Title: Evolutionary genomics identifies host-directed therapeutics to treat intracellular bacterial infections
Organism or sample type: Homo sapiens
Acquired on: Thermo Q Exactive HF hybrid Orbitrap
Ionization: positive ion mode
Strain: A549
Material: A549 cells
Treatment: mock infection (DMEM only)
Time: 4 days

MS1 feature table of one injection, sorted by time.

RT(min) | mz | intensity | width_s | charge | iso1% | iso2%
9.05 | 700.6581 | 3.5e6 | 5 | 1 | 46 | 13
9.05 | 765.7801 | 9.5e5 | 6 | 1 | 60 | -
9.06 | 886.7609 | 1.4e6 | 13 | 1 | 55 | -
9.08 | 860.7455 | 1.0e6 | 6 | 1 | 54 | -
9.12 | 882.7335 | 5.9e6 | 6 | 1 | 67 | -
9.14 | 769.6317 | 1.6e6 | 8 | 1 | 54 | -
9.15 | 1403.9792 | 8.8e5 | 9 | - | - | -
9.16 | 738.6608 | 3.5e6 | 9 | 1 | 51 | 16
9.16 | 848.7698 | 2.8e6 | 11 | 1 | 65 | -
9.16 | 1347.9332 | 2.1e6 | 6 | - | - | -
9.16 | 1338.9452 | 1.2e6 | 7 | 1 | 80 | 41
9.17 | 1370.9182 | 2.3e6 | 6 | - | - | -
9.17 | 834.7547 | 2.9e6 | 9 | 1 | 64 | -
9.17 | 1417.9083 | 9.9e5 | 5 | 1 | 86 | -
9.18 | 1348.9362 | 1.6e6 | 6 | 1 | 54 | 17
9.19 | 1369.9137 | 2.7e6 | 7 | - | - | -
9.19 | 984.7994 | 1.9e6 | 5 | 1 | 69 | 34
9.19 | 891.7267 | 1.6e6 | 9 | - | - | -
9.19 | 1034.8148 | 1.2e6 | 5 | 1 | 63 | -
9.19 | 1371.9212 | 1.0e6 | 7 | 1 | 35 | -
9.19 | 301.7877 | 8.5e5 | 3 | - | - | -
9.20 | 1440.9898 | 6.7e6 | 7 | 1 | 81 | -
9.20 | 966.7544 | 6.5e6 | 5 | 1 | 74 | 26
9.20 | 814.6917 | 1.8e6 | 10 | 1 | 65 | -
9.20 | 1398.9398 | 1.4e6 | 8 | - | - | -
9.20 | 760.5848 | 1.3e6 | 12 | - | - | -
9.20 | 1428.9894 | 1.1e6 | 8 | 1 | 95 | -
9.20 | 736.6814 | 1.1e6 | 5 | 1 | 52 | -
9.21 | 918.8099 | 1.2e6 | 11 | - | - | -
9.21 | 820.7377 | 1.1e6 | 10 | - | - | -
9.21 | 802.6914 | 8.3e5 | 10 | - | - | -
9.22 | 1395.9283 | 1.2e7 | 7 | 1 | 81 | 38
9.22 | 1373.9484 | 1.0e7 | 7 | 1 | 79 | 36
9.22 | 890.7233 | 2.6e6 | 9 | - | - | -
9.22 | 831.7192 | 1.8e6 | 10 | - | - | -
9.22 | 890.7801 | 1.2e6 | 15 | 1 | 64 | -
9.22 | 347.7366 | 9.0e5 | 7 | 2 | 44 | -
9.23 | 547.4721 | 2.7e6 | 8 | 1 | 35 | 16
9.23 | 575.5034 | 2.5e6 | 10 | 1 | 43 | -
9.23 | 1475.0686 | 1.1e6 | 7 | - | - | -
9.23 | 1010.8149 | 1.0e6 | 6 | 1 | 57 | -
9.23 | 732.5539 | 9.0e5 | 10 | - | - | -
9.23 | 992.7665 | 1.2e6 | 6 | 1 | 80 | 45
9.24 | 861.7741 | 2.5e6 | 11 | 1 | 37 | -
9.24 | 846.7542 | 1.6e6 | 12 | 1 | 57 | -
9.24 | 795.6475 | 1.3e6 | 19 | 1 | 62 | -
9.25 | 867.7835 | 8.8e5 | 6 | 1 | 37 | -
9.26 | 954.7887 | 2.0e6 | 7 | 1 | 67 | 20
9.26 | 874.7861 | 3.5e6 | 16 | 1 | 67 | 27
9.27 | 902.7572 | 8.2e6 | 5 | 1 | 58 | 18
9.27 | 860.7709 | 4.3e6 | 11 | - | - | -
9.27 | 1467.0057 | 3.7e6 | 8 | 1 | 81 | -
9.27 | 916.7389 | 2.7e6 | 9 | 1 | 84 | -
9.27 | 892.7951 | 1.8e6 | 14 | 1 | 66 | -
9.27 | 866.7795 | 1.3e6 | 7 | - | - | -
9.27 | 573.4879 | 1.1e6 | 9 | 1 | 46 | -
9.28 | 1421.9425 | 7.0e6 | 7 | 1 | 89 | 44
9.28 | 1399.9638 | 5.9e6 | 7 | 1 | 92 | 39
9.28 | 650.6809 | 2.3e6 | 5 | 1 | 54 | -
9.28 | 301.7963 | 1.2e6 | 9 | - | - | -
9.29 | 920.8235 | 9.0e5 | 10 | - | - | -
9.32 | 928.7727 | 5.5e6 | 7 | 1 | 65 | 19
9.32 | 969.8353 | 5.3e6 | 6 | 1 | 65 | 22
9.32 | 995.8513 | 1.2e6 | 6 | 1 | 72 | 28
9.32 | 910.7875 | 8.4e5 | 6 | 1 | 73 | -
9.33 | 548.5036 | 2.1e6 | 14 | 1 | 41 | -
9.34 | 840.7073 | 7.6e6 | 6 | 1 | 63 | -
9.34 | 886.7869 | 2.2e6 | 14 | 1 | 66 | -
9.34 | 752.6756 | 1.1e6 | 6 | 1 | 40 | -
9.35 | 942.7551 | 2.1e6 | 14 | 1 | 63 | -
9.35 | 924.8008 | 1.1e6 | 6 | 1 | 70 | -
9.36 | 1447.9580 | 2.9e6 | 8 | - | - | -
9.37 | 1378.9750 | 2.9e6 | 6 | 1 | 83 | 40
9.37 | 896.7121 | 2.3e6 | 5 | 1 | 61 | -
9.39 | 1448.9636 | 2.5e6 | 8 | 1 | 51 | 25
9.39 | 1425.9785 | 2.3e6 | 8 | 1 | 82 | -
9.39 | 936.8019 | 2.8e6 | 9 | 1 | 65 | -
9.39 | 1493.0217 | 1.1e6 | 14 | 1 | 100 | -
9.39 | 301.7889 | 9.9e5 | 5 | - | - | -
9.40 | 950.8169 | 3.2e6 | 9 | 1 | 65 | 25
9.40 | 872.7712 | 8.3e5 | 15 | - | - | -
9.41 | 871.6783 | 2.3e6 | 8 | 1 | 67 | -
9.41 | 922.7865 | 1.2e6 | 8 | 1 | 55 | -
9.41 | 1409.9424 | 1.4e6 | 7 | 1 | 97 | 49
9.41 | 1387.9648 | 1.1e6 | 5 | 1 | 97 | 44
9.42 | 724.6813 | 4.0e6 | 6 | 1 | 48 | 12
9.42 | 778.6918 | 2.1e6 | 12 | 1 | 61 | -
9.43 | 962.8172 | 3.1e6 | 9 | - | - | -
9.43 | 907.7538 | 1.3e6 | 9 | - | - | -
9.43 | 301.7946 | 1.1e6 | 4 | - | - | -
9.45 | 750.6970 | 8.0e6 | 6 | 1 | 53 | 15
9.45 | 1473.9741 | 9.3e5 | 10 | 1 | 76 | 47
9.46 | 900.8023 | 2.7e6 | 16 | - | - | -
9.46 | 921.7693 | 1.5e6 | 6 | - | - | -
9.46 | 948.8020 | 1.4e6 | 9 | 1 | 79 | -
9.47 | 976.8328 | 3.9e6 | 10 | 1 | 73 | 32
9.47 | 963.8208 | 1.9e6 | 9 | - | - | -
9.47 | 755.6519 | 1.2e6 | 6 | 1 | 61 | 16
9.47 | 933.7658 | 8.5e5 | 9 | - | - | -
9.47 | 821.6630 | 2.0e6 | 12 | 1 | 53 | 18
9.48 | 897.6934 | 3.7e6 | 7 | 1 | 67 | 21
9.48 | 901.8048 | 1.6e6 | 17 | - | - | -
9.48 | 1435.9598 | 8.8e5 | 5 | 1 | 84 | 37
9.49 | 847.6784 | 1.2e6 | 7 | 1 | 72 | 29
9.50 | 923.7081 | 8.8e5 | 6 | 1 | 66 | -
9.51 | 1431.0057 | 8.1e6 | 6 | 1 | 88 | 38
9.51 | 926.8167 | 2.1e6 | 16 | - | - | -
9.51 | 901.6470 | 1.9e6 | 5 | - | - | -
9.53 | 936.7800 | 6.4e6 | 5 | 1 | 77 | 23
9.54 | 908.7485 | 9.1e6 | 5 | 1 | 68 | 24
9.54 | 220.4325 | 1.9e6 | 5 | - | - | -
9.54 | 301.7964 | 1.5e6 | 3 | - | - | -
9.54 | 902.6491 | 1.3e6 | 5 | 1 | 49 | -
9.54 | 713.5500 | 1.1e6 | 5 | 1 | 54 | -
9.54 | 577.4252 | 9.7e5 | 5 | - | - | -
9.54 | 781.6127 | 8.8e5 | 5 | 1 | 60 | 45
9.54 | 1366.9745 | 4.3e6 | 5 | 1 | 75 | 32
9.54 | 907.7252 | 4.0e6 | 6 | - | - | -
9.54 | 1397.9429 | 3.5e6 | 7 | 1 | 77 | 49
9.54 | 220.1749 | 3.2e6 | 5 | 2 | 22 | -
9.54 | 220.1818 | 2.9e6 | 5 | 2 | 24 | -
9.54 | 220.4256 | 2.2e6 | 5 | - | - | -
9.54 | 301.7877 | 1.9e6 | 5 | - | - | -
9.54 | 886.7606 | 1.5e6 | 5 | 1 | 70 | -
9.54 | 896.7424 | 1.5e6 | 4 | 1 | 33 | -
9.54 | 603.4406 | 1.4e6 | 4 | 1 | 40 | -
9.54 | 924.7563 | 1.3e6 | 5 | - | - | -
9.54 | 671.5031 | 1.3e6 | 5 | 1 | 49 | -
9.54 | 892.7924 | 1.2e6 | 4 | - | - | -
9.54 | 984.7635 | 1.1e6 | 5 | - | - | -
9.54 | 645.4877 | 1.0e6 | 5 | 1 | 46 | -
9.54 | 854.7222 | 9.7e5 | 12 | 1 | 57 | -
9.54 | 894.8088 | 9.0e5 | 4 | 1 | 59 | -
9.55 | 921.7425 | 8.9e6 | 5 | 1 | 71 | -
9.55 | 1458.0239 | 2.1e6 | 7 | 1 | 54 | -
9.55 | 535.3780 | 1.6e6 | 5 | 1 | 31 | -
9.55 | 1002.8487 | 1.4e6 | 15 | - | - | -
9.55 | 467.3157 | 1.3e6 | 5 | 1 | 34 | -
9.55 | 914.7955 | 1.1e6 | 8 | - | - | -
9.55 | 237.1118 | 1.0e6 | 5 | - | - | -
9.55 | 509.3626 | 9.7e5 | 5 | - | - | -
9.55 | 455.3151 | 8.6e5 | 5 | - | - | -
9.56 | 804.7074 | 4.0e6 | 16 | - | - | -
9.56 | 664.6965 | 2.0e6 | 5 | 1 | 63 | -
9.56 | 882.2019 | 1.4e6 | 4 | - | - | -
9.56 | 824.7675 | 9.3e5 | 7 | 1 | 66 | -
9.57 | 1375.9626 | 4.2e6 | 8 | 1 | 87 | 40
9.57 | 301.7924 | 3.2e6 | 4 | - | - | -
9.57 | 1457.0196 | 2.6e6 | 8 | - | - | -
9.58 | 740.6760 | 7.6e6 | 5 | 1 | 49 | 14
9.58 | 912.8041 | 2.6e6 | 8 | 1 | 51 | -
9.58 | 888.7733 | 2.3e6 | 3 | 1 | 57 | -
9.58 | 805.7108 | 2.2e6 | 16 | - | - | -
9.58 | 988.8320 | 1.9e6 | 8 | 1 | 75 | -
9.58 | 810.7532 | 1.1e6 | 4 | 1 | 54 | -
9.58 | 920.8241 | 9.4e5 | 5 | 1 | 71 | -
9.59 | 603.5340 | 1.2e6 | 10 | - | - | -
9.60 | 1003.8509 | 1.2e6 | 16 | 1 | 41 | -
9.60 | 1503.0966 | 1.3e6 | 9 | 1 | 117 | 54
9.61 | 575.5032 | 7.7e6 | 10 | 1 | 42 | -
9.61 | 836.7700 | 7.5e6 | 9 | 1 | 58 | 19
9.61 | 1469.0205 | 7.1e6 | 17 | 1 | 94 | -
9.61 | 822.7455 | 2.4e6 | 14 | - | - | -
9.61 | 354.7439 | 1.8e6 | 7 | 2 | 43 | -
9.61 | 354.9947 | 1.6e6 | 7 | - | - | -
9.61 | 354.7581 | 1.3e6 | 8 | 2 | 49 | -
9.61 | 1419.2123 | 1.3e6 | 7 | 1 | 91 | -
9.61 | 1052.8622 | 9.6e5 | 6 | 1 | 57 | -
9.61 | 959.7808 | 8.8e5 | 8 | - | - | -
9.62 | 1523.0515 | 1.5e6 | 5 | 1 | 71 | -
9.62 | 1542.3683 | 1.4e6 | 6 | - | - | -
9.62 | 1038.8465 | 1.4e6 | 4 | 1 | 52 | -
9.62 | 355.0088 | 1.2e6 | 7 | - | - | -
9.62 | 1489.0836 | 1.1e6 | 7 | 1 | 110 | -
9.63 | 831.7257 | 2.6e6 | 16 | - | - | -
9.63 | 850.7848 | 5.8e6 | 9 | 1 | 56 | 24
9.63 | 823.7558 | 1.3e6 | 8 | - | - | -
9.63 | 493.4248 | 1.0e6 | 7 | 1 | 41 | -
9.63 | 771.6465 | 8.8e5 | 10 | - | - | -
9.63 | 1078.8797 | 8.4e5 | 4 | 1 | 81 | -
9.64 | 808.7281 | 1.7e6 | 8 | 1 | 36 | -
9.64 | 927.8195 | 1.2e6 | 16 | - | - | -
9.64 | 495.4404 | 9.8e5 | 9 | - | - | -
9.64 | 1543.3705 | 9.7e5 | 6 | - | - | -
9.65 | 834.7436 | 3.6e6 | 10 | - | - | -
9.65 | 1567.3802 | 2.2e6 | 7 | - | - | -
9.66 | 877.8043 | 1.0e7 | 10 | 1 | 33 | -
9.66 | 848.7691 | 5.3e6 | 10 | 1 | 62 | -
9.66 | 521.4562 | 4.0e6 | 13 | - | - | -
9.66 | 301.7960 | 2.9e6 | 2 | - | - | -
9.66 | 1541.3652 | 1.1e6 | 6 | - | - | -
9.67 | 833.7356 | 6.2e6 | 10 | - | - | -
9.67 | 835.7556 | 1.7e6 | 10 | - | - | -
9.68 | 1427.9936 | 8.1e6 | 9 | 1 | 99 | 42
9.68 | 906.7541 | 5.0e6 | 10 | 1 | 70 | -
9.68 | 1568.3831 | 2.4e6 | 7 | 1 | 48 | 27
9.68 | 1495.0376 | 2.2e6 | 9 | 1 | 102 | -
9.68 | 865.7970 | 1.1e6 | 9 | - | - | -
9.68 | 361.2478 | 9.4e5 | 8 | 2 | 45 | -
9.69 | 1595.4001 | 1.2e6 | 7 | - | - | -
